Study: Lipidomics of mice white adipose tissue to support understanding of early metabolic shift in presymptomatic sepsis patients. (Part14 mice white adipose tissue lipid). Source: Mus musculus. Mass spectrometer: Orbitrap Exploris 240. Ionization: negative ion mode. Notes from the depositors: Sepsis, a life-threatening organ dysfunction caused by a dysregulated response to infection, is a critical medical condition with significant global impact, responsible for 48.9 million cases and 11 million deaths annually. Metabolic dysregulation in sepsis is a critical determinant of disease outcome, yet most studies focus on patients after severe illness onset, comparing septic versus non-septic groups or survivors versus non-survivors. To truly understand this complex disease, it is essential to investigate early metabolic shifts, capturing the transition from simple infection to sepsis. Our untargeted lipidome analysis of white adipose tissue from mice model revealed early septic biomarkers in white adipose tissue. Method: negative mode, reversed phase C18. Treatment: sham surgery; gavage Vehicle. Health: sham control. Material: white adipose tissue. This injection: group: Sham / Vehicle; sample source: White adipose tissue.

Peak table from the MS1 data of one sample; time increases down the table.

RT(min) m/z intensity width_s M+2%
10.60 803.196 1.1e6 8 -
10.60 203.074 9.7e5 9 -
10.60 299.044 9.4e5 10 -
10.60 879.214 3.2e5 9 -
10.61 1094.240 1.4e6 16 -
10.61 1047.239 6.6e5 16 -
10.61 1130.117 4.9e5 14 -
10.62 1099.214 2.2e6 23 -
10.62 1050.252 7.2e5 13 -
10.62 1043.175 5.5e5 12 -
10.62 731.176 5.0e5 10 -
10.62 834.526 3.6e5 10 -
10.62 1030.144 3.3e5 3 -
10.62 1061.231 3.1e5 7 -
10.64 742.539 9.0e5 10 -
10.64 951.143 7.3e5 10 -
10.65 1029.142 5.5e5 4 -
10.65 1089.125 4.1e5 8 -
10.65 1167.121 3.6e5 25 -
10.65 505.051 2.4e5 5 -
10.67 1025.171 2.5e6 6 -
10.67 801.126 5.5e5 6 -
10.67 891.177 4.4e5 9 -
10.67 288.936 4.1e5 29 -
10.67 1138.242 3.1e5 3 -
10.67 957.121 2.7e5 10 -
10.68 641.107 9.0e5 9 42
10.68 892.177 4.9e5 8 -
10.68 952.234 3.9e5 22 -
10.68 1030.169 3.9e5 14 -
10.68 863.164 2.4e5 6 -
10.70 878.215 2.8e5 12 -
10.70 943.185 2.6e5 9 -
10.71 1128.176 7.1e5 22 -
10.71 802.127 3.4e5 7 -
10.72 1124.170 2.2e6 23 -
10.72 1126.170 2.0e6 24 -
10.72 879.126 7.6e5 9 -
10.73 1110.107 1.5e6 32 -
10.73 970.190 5.6e5 12 -
10.73 1176.164 3.4e5 12 63
10.74 945.182 2.7e5 7 -
10.75 1011.200 1.6e6 9 87
10.75 875.145 1.5e6 11 76
10.75 803.104 1.1e6 11 -
10.75 804.105 9.3e5 10 -
10.75 805.104 8.1e5 11 -
10.75 1113.147 2.5e5 10 -
10.78 1003.167 3.0e5 10 -
10.78 1066.089 2.8e5 9 75
10.80 971.191 2.4e5 12 -
10.81 1001.171 2.4e5 10 -
10.82 1147.089 4.4e5 30 55
10.82 1129.176 3.4e5 13 -
10.83 1136.064 5.0e5 9 -
10.84 1138.064 6.1e5 9 -
10.92 988.046 3.5e5 9 47
10.95 977.152 2.9e5 11 67
10.95 986.049 2.4e5 11 -
10.96 996.077 4.0e5 12 -
10.96 998.076 4.0e5 12 41
10.99 801.126 8.3e5 8 55
10.99 997.078 3.5e5 11 -
10.99 936.112 3.1e5 25 -
11.00 743.139 2.0e6 10 61
11.00 891.176 9.9e5 8 -
11.00 777.473 3.4e5 10 -
11.00 787.373 3.0e5 12 -
11.00 935.111 2.9e5 13 -
11.00 221.025 2.9e5 103 -
11.01 206.973 1.7e6 109 -
11.01 1131.132 1.2e6 9 98
11.01 777.344 4.5e5 14 -
11.01 779.341 4.5e5 13 -
11.02 953.122 1.8e6 12 81
11.02 705.512 9.3e5 10 12
11.02 1199.120 2.9e5 10 -
11.04 786.369 6.1e5 12 -
11.04 788.367 4.3e5 12 27
11.04 210.950 4.0e5 109 -
11.05 778.338 1.0e6 14 -
11.05 256.955 3.5e5 110 -
11.05 810.526 3.2e5 11 17
11.06 1071.167 2.4e6 10 93
11.06 776.341 1.1e6 13 -
11.06 1139.154 6.5e5 22 -
11.06 780.336 4.1e5 13 -
11.06 1063.136 4.1e5 27 -
11.07 1088.159 4.4e5 30 96
11.08 1061.138 3.3e5 26 -
11.09 1140.156 6.3e5 12 62
11.10 1064.136 2.9e5 24 -
11.11 856.606 2.8e5 12 -
11.12 1091.158 2.7e5 29 -
11.14 1162.054 4.9e5 11 42
11.14 1160.055 3.4e5 11 -
11.16 1152.026 3.1e5 11 76
11.16 750.544 2.7e5 11 -
11.19 774.544 3.7e5 13 -
11.20 985.205 2.6e5 15 -
11.23 983.205 3.2e5 13 -
11.24 1031.157 3.2e5 12 -
11.24 1202.027 2.6e5 13 -
11.28 1198.030 1.1e6 13 69
11.29 1196.032 6.9e5 13 -
11.29 1188.002 3.8e5 15 -
11.29 1206.061 3.4e5 22 -
11.29 1187.135 3.2e5 20 92
11.29 1186.003 2.4e5 13 -
11.32 1189.999 3.0e5 15 -
11.39 1074.096 2.4e5 25 -
11.45 1071.170 1.0e6 12 101
11.48 977.153 1.8e6 11 72
11.48 999.076 1.4e6 12 30
11.48 1070.115 2.9e5 11 -
11.49 996.077 2.2e6 12 101
11.49 1006.105 6.4e5 12 -
11.49 1011.129 4.8e5 11 -
11.49 1072.101 3.2e5 26 -
11.50 978.018 1.3e6 12 73
11.50 976.020 8.9e5 12 -
11.50 1012.129 5.4e5 12 38
11.50 949.158 4.1e5 13 -
11.50 1080.142 3.0e5 11 -
11.50 818.178 2.4e5 8 -
11.51 861.183 6.8e5 10 65
11.51 815.178 6.2e5 8 64
11.51 943.049 2.5e5 10 -
11.52 1010.129 5.8e5 12 -
11.52 981.015 5.7e5 14 29
11.52 1002.100 3.6e5 12 60
11.53 1007.105 5.5e5 12 41
11.54 950.160 3.7e5 13 -
11.68 1138.063 3.1e5 13 57
11.76 1152.026 3.8e5 12 64
11.76 1071.170 2.4e5 25 -
11.77 1150.026 2.4e5 11 -
11.79 1139.153 2.8e5 19 85
11.84 700.528 4.8e5 13 12
11.84 1189.001 2.6e5 17 71
11.87 1026.162 2.4e6 19 -
11.87 1028.160 1.5e6 19 27
11.87 1188.001 3.4e5 19 -
11.89 219.845 6.2e5 107 -
11.89 239.949 2.7e5 26 -
11.89 225.897 2.5e5 80 -
11.89 229.921 2.4e5 102 -
11.90 1196.032 4.9e5 13 -
11.90 217.866 2.6e5 102 -
11.92 1198.030 7.2e5 13 67
11.93 221.842 4.2e5 106 -
11.94 205.840 4.9e5 89 -
11.94 215.868 3.7e5 104 -
12.00 1242.075 3.1e5 11 71
12.00 1231.198 2.5e5 11 62
12.03 1115.213 2.5e5 11 108
12.05 1162.055 3.0e5 13 -
12.06 1146.110 3.9e5 18 -
12.07 750.544 6.6e5 13 -
12.08 1148.110 4.4e5 17 60
12.10 751.547 3.5e5 13 -
12.13 1057.224 3.0e5 15 102
12.15 1112.127 4.5e5 18 -
12.18 1100.090 1.3e6 12 -
12.18 1002.172 8.3e5 11 -
12.18 1110.126 5.2e5 16 -
12.18 875.145 4.5e5 15 70
12.18 1083.188 3.5e5 10 -
12.18 1100.175 2.5e5 10 -
12.19 965.195 1.5e6 12 82
12.19 1090.060 8.6e5 12 -
12.19 1127.169 8.1e5 12 80
12.19 1095.057 5.0e5 12 34
12.20 1102.088 1.5e6 12 53
12.20 893.155 1.0e6 11 76
12.20 1079.188 1.0e6 10 83
12.20 1003.170 9.9e5 10 46
12.20 1091.061 9.6e5 12 -
12.20 1028.184 9.3e5 6 94
12.21 1101.090 1.3e6 11 -
12.21 803.628 2.9e5 14 -
12.21 803.104 2.8e5 11 -
12.22 1138.063 1.5e6 12 60
12.22 1092.059 1.3e6 12 62
12.22 1136.065 1.1e6 13 -
12.22 1001.171 8.3e5 11 -
12.22 1126.035 4.8e5 12 -
12.22 804.106 2.3e5 10 -
12.24 1128.036 8.0e5 13 81
12.24 1072.107 3.3e5 18 -
12.24 1070.112 3.1e5 16 -
12.25 953.121 4.5e5 17 84
12.26 1062.065 3.4e5 12 65
12.26 1060.068 2.6e5 13 -
12.27 1071.106 2.7e5 15 -
12.27 1073.105 2.4e5 17 -
12.31 1206.059 2.7e5 13 94
12.32 1198.029 6.6e5 12 72
12.33 1196.031 4.2e5 13 -
12.34 1187.997 2.3e5 12 -
